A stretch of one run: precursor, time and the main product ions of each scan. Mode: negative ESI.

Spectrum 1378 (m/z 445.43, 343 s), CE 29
- 191.01 : 125
- 192.10 : 20
- 295.17 : 51
- 296.38 : 12
- 313.27 : 999
- 314.29 : 195
- 331.19 : 205
- 332.24 : 46
- 415.38 : 398
- 416.43 : 129
- 427.37 : 141
- 428.47 : 53

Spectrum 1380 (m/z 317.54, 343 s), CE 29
- 255.97 : 11
- 292.58 : 33
- 296.26 : 100
- 297.46 : 379
- 298.58 : 999
- 317.61 : 84

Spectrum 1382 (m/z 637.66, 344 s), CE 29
- 318.37 : 999
- 319.46 : 44
- 505.50 : 42
- 506.41 : 16

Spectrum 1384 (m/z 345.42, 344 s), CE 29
- 313.35 : 999
- 314.33 : 209
- 327.38 : 12
- 331.32 : 300
- 332.35 : 80

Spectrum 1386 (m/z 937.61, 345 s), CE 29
- 482.34 : 14
- 497.24 : 36
- 540.38 : 33
- 555.33 : 430
- 611.33 : 15
- 627.44 : 16
- 628.28 : 51
- 629.43 : 13
- 905.48 : 77
- 907.56 : 999
- 908.59 : 356

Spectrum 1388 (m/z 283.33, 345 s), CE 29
- 138.95 : 17
- 147.95 : 25
- 182.81 : 9
- 196.68 : 20
- 224.00 : 13
- 239.27 : 36
- 247.22 : 13
- 250.97 : 9
- 253.27 : 10
- 263.35 : 24
- 265.15 : 799
- 266.23 : 143
- 267.13 : 20
- 268.24 : 25
- 283.13 : 999

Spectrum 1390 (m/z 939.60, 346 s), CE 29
- 482.34 : 12
- 497.32 : 40
- 498.36 : 20
- 541.32 : 10
- 555.25 : 197
- 556.28 : 170
- 570.39 : 15
- 627.47 : 13
- 628.39 : 39
- 629.45 : 28
- 630.52 : 10
- 849.51 : 25
- 905.48 : 21
- 906.52 : 37
- 907.68 : 999
- 908.64 : 727
- 909.65 : 375
- 910.63 : 11

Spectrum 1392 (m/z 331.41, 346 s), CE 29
- 313.26 : 999
- 314.29 : 247
- 331.29 : 280

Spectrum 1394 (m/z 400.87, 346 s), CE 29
- 180.92 : 63
- 243.36 : 133
- 255.24 : 224
- 268.89 : 132
- 272.08 : 43
- 279.66 : 187
- 283.19 : 999
- 284.18 : 39
- 297.33 : 180
- 300.28 : 39
- 311.40 : 143
- 316.29 : 116
- 324.07 : 40
- 326.23 : 352
- 327.34 : 350
- 331.33 : 116
- 338.43 : 153
- 339.42 : 83
- 345.58 : 43
- 352.53 : 65
- 356.78 : 126
- 357.55 : 104
- 359.32 : 118
- 368.49 : 95
- 369.32 : 97
- 370.85 : 187
- 372.29 : 119
- 373.62 : 102
- 381.42 : 218
- 382.96 : 618
- 383.88 : 183
- 384.55 : 48
- 385.51 : 168
- 387.20 : 87
- 391.46 : 45
- 401.07 : 232

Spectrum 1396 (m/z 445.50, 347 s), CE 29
- 191.00 : 121
- 192.11 : 19
- 295.34 : 53
- 313.30 : 999
- 314.23 : 216
- 331.27 : 206
- 332.27 : 50
- 415.36 : 399
- 416.40 : 137
- 427.39 : 145
- 428.45 : 49

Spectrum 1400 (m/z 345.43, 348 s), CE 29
- 313.24 : 999
- 314.24 : 220
- 327.38 : 11
- 331.25 : 318
- 332.26 : 88

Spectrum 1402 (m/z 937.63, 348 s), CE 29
- 482.36 : 12
- 497.18 : 36
- 540.23 : 38
- 555.32 : 423
- 611.29 : 12
- 627.30 : 15
- 628.32 : 46
- 629.36 : 19
- 905.50 : 57
- 907.56 : 999
- 908.57 : 432

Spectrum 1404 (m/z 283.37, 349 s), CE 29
- 155.26 : 25
- 158.20 : 18
- 162.96 : 15
- 236.96 : 10
- 238.74 : 25
- 265.30 : 597
- 266.28 : 153
- 283.35 : 999

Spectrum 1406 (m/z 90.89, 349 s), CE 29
- 58.95 : 12
- 70.93 : 18
- 88.88 : 20
- 90.80 : 999

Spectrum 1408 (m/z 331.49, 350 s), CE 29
- 313.28 : 999
- 314.29 : 229
- 331.23 : 271

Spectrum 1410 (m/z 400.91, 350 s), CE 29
- 146.12 : 137
- 149.03 : 60
- 150.75 : 47
- 152.05 : 81
- 166.90 : 60
- 172.79 : 133
- 185.09 : 73
- 208.82 : 131
- 221.16 : 72
- 243.87 : 77
- 264.96 : 120
- 266.98 : 213
- 269.87 : 165
- 280.23 : 199
- 293.19 : 407
- 311.26 : 731
- 312.38 : 77
- 313.35 : 132
- 321.46 : 64
- 326.16 : 117
- 331.50 : 52
- 339.23 : 247
- 345.09 : 69
- 353.83 : 113
- 357.49 : 183
- 365.01 : 163
- 373.53 : 227
- 379.44 : 52
- 382.38 : 255
- 383.34 : 999
- 384.32 : 129
- 385.05 : 85
- 385.68 : 86
- 386.73 : 120
- 387.38 : 111
- 401.29 : 620

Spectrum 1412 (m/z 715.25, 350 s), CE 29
- 283.20 : 999
- 356.60 : 17
- 640.75 : 22
- 683.58 : 12

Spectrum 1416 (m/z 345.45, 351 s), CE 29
- 313.30 : 999
- 314.29 : 233
- 327.30 : 11
- 331.32 : 310
- 332.35 : 78

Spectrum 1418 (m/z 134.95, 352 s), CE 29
- 90.85 : 999
- 134.90 : 90

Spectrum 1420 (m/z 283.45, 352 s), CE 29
- 265.29 : 652
- 266.28 : 167
- 283.18 : 999

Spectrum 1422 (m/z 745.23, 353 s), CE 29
- 249.14 : 479
- 253.07 : 17
- 277.13 : 999
- 279.17 : 11
- 485.13 : 50
- 507.33 : 205
- 508.29 : 59
- 509.36 : 14
- 513.20 : 91
- 655.57 : 13
- 708.70 : 32
- 709.76 : 15
- 744.84 : 27

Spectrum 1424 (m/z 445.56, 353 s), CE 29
- 190.99 : 127
- 191.95 : 18
- 295.28 : 52
- 296.38 : 14
- 313.29 : 999
- 314.27 : 230
- 331.35 : 197
- 332.31 : 49
- 415.29 : 392
- 416.37 : 138
- 427.42 : 151
- 428.44 : 51

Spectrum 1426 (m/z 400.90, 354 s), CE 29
- 133.12 : 115
- 146.19 : 158
- 152.93 : 191
- 242.18 : 107
- 265.25 : 319
- 266.89 : 111
- 268.84 : 86
- 272.16 : 238
- 274.82 : 70
- 279.95 : 174
- 283.43 : 999
- 304.34 : 112
- 308.38 : 90
- 311.44 : 421
- 312.37 : 68
- 317.54 : 140
- 325.13 : 106
- 331.31 : 387
- 332.48 : 88
- 340.36 : 136
- 342.43 : 100
- 343.38 : 96
- 353.75 : 130
- 356.68 : 206
- 358.33 : 107
- 359.42 : 101
- 368.35 : 480
- 369.30 : 157
- 371.35 : 292
- 372.42 : 240
- 373.06 : 194
- 383.44 : 769
- 384.31 : 218
- 385.24 : 257
- 386.73 : 171
- 400.73 : 557

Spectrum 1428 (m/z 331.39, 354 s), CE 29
- 313.32 : 999
- 314.28 : 234
- 331.30 : 273

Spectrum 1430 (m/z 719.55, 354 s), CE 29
- 253.22 : 19
- 255.38 : 59
- 391.26 : 20
- 465.46 : 14
- 483.37 : 999
- 484.39 : 77
- 627.63 : 447
- 628.64 : 375
- 629.65 : 138
- 630.68 : 14
- 682.71 : 23
- 683.73 : 15
- 700.97 : 11
- 701.79 : 48
- 702.73 : 43
- 703.64 : 23

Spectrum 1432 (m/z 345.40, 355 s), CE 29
- 313.31 : 999
- 314.32 : 211
- 327.36 : 13
- 331.38 : 320
- 332.43 : 73

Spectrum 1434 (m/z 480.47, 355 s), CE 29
- 408.55 : 110
- 409.41 : 999
- 410.39 : 181
- 421.32 : 26
- 423.56 : 100
- 424.39 : 696
- 425.33 : 192
- 437.36 : 37
- 438.37 : 10

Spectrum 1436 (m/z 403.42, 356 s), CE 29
- 148.90 : 109
- 149.88 : 13
- 295.41 : 14
- 313.37 : 775
- 314.37 : 141
- 331.33 : 163
- 332.37 : 38
- 385.31 : 19
- 387.22 : 999
- 388.37 : 303

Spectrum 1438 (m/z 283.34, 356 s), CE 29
- 96.84 : 19
- 123.05 : 29
- 127.87 : 14
- 147.81 : 13
- 158.04 : 25
- 167.92 : 23
- 169.09 : 14
- 180.99 : 17
- 181.88 : 33
- 182.98 : 41
- 184.03 : 13
- 192.88 : 12
- 195.94 : 12
- 206.38 : 28
- 209.35 : 17
- 218.97 : 10
- 221.22 : 17
- 222.19 : 10
- 236.07 : 11
- 237.46 : 33
- 238.23 : 135
- 239.21 : 105
- 240.32 : 18
- 250.03 : 11
- 251.17 : 65
- 254.21 : 55
- 255.68 : 12
- 265.12 : 974
- 266.22 : 123
- 268.08 : 40
- 281.17 : 11
- 283.21 : 999

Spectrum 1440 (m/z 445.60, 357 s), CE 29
- 191.02 : 126
- 192.06 : 19
- 295.31 : 48
- 296.30 : 12
- 313.26 : 999
- 314.33 : 201
- 331.22 : 209
- 332.33 : 55
- 415.36 : 410
- 416.41 : 133
- 427.32 : 144
- 428.34 : 56

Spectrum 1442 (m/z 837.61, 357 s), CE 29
- 277.28 : 14
- 537.38 : 17
- 559.30 : 999
- 560.33 : 236
- 577.28 : 25
- 703.73 : 15
- 743.75 : 11
- 745.79 : 17

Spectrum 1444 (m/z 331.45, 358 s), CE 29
- 313.23 : 999
- 314.24 : 232
- 331.30 : 280

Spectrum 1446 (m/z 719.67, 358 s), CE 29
- 253.18 : 16
- 255.30 : 51
- 391.24 : 23
- 483.30 : 999
- 484.30 : 156
- 627.69 : 83
- 628.72 : 251
- 629.74 : 87
- 630.75 : 20
- 682.64 : 14
- 701.89 : 14
- 702.67 : 29
- 703.71 : 10

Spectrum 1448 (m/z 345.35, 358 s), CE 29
- 313.28 : 999
- 314.25 : 229
- 327.32 : 11
- 331.29 : 321
- 332.23 : 81

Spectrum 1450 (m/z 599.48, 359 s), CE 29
- 298.99 : 167
- 300.00 : 10
- 523.50 : 39
- 541.40 : 999
- 542.47 : 133
- 563.69 : 12
- 581.34 : 747
- 582.48 : 17

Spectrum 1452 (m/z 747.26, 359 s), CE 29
- 249.13 : 78
- 251.17 : 525
- 253.05 : 14
- 277.20 : 999
- 278.41 : 23
- 279.24 : 62
- 485.31 : 13
- 487.19 : 55
- 507.29 : 16
- 508.30 : 32
- 509.28 : 84
- 510.32 : 20
- 511.22 : 12
- 513.17 : 90
- 655.67 : 43
- 656.72 : 34
- 657.56 : 15
- 709.56 : 21
- 710.66 : 15
- 713.48 : 19
- 729.65 : 12
- 745.73 : 25

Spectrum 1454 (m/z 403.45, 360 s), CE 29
- 148.92 : 111
- 149.92 : 11
- 295.46 : 17
- 313.35 : 772
- 314.36 : 176
- 331.26 : 193
- 332.36 : 36
- 385.43 : 16
- 387.28 : 999
- 388.28 : 319

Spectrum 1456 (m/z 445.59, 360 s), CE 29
- 191.00 : 125
- 191.98 : 17
- 295.15 : 58
- 296.33 : 14
- 313.28 : 999
- 314.28 : 194
- 331.30 : 213
- 332.31 : 57
- 415.40 : 400
- 416.49 : 129
- 427.37 : 154
- 428.37 : 66

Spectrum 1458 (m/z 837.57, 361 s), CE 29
- 277.26 : 16
- 537.32 : 18
- 559.36 : 999
- 560.35 : 220
- 577.38 : 24
- 703.68 : 25
- 743.78 : 15
- 745.79 : 14

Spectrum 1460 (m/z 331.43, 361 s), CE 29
- 313.33 : 999
- 314.27 : 228
- 331.29 : 284

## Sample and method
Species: Nicotiana tabacum
Run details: method: LC-MS negative ion mode, Thermo LTQ; strain: White Burley; material: leaf
Data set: M-CMV infected Nicotiana tabacum
Repository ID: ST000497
